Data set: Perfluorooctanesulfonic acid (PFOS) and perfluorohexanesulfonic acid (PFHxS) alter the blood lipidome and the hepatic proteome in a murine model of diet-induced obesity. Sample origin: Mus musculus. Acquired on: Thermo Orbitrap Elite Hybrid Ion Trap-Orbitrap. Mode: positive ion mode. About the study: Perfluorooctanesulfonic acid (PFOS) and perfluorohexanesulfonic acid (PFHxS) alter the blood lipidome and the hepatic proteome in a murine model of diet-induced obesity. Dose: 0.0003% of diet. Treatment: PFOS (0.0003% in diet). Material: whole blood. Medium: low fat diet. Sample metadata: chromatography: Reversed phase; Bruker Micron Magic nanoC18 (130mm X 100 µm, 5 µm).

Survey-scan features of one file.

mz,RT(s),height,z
728.144,3206,9.3e2,-
927.248,3206,8.0e2,-
729.141,3208,9.8e2,-
1296.363,3208,9.5e2,-
391.284,3211,1.2e3,-
430.888,3214,4.9e3,-
432.885,3214,3.1e3,-
428.891,3214,2.3e3,-
612.199,3214,1.5e3,-
434.882,3214,1.5e3,-
1005.283,3215,8.5e2,-
928.247,3215,7.7e2,-
703.214,3217,1.8e3,-
1076.304,3217,1.3e3,1
613.201,3223,8.9e2,-
598.184,3243,9.5e2,-
650.403,3249,7.3e2,-
529.399,3252,4.2e3,-
687.200,3252,2.6e3,-
761.221,3252,7.9e2,-
430.888,3255,7.6e3,-
432.885,3255,6.4e3,-
428.891,3255,3.7e3,-
434.882,3255,2.8e3,-
530.403,3266,1.4e3,-
1187.306,3274,9.9e2,-
492.053,3274,8.1e2,-
818.590,3274,7.8e2,-
1185.309,3274,7.4e2,-
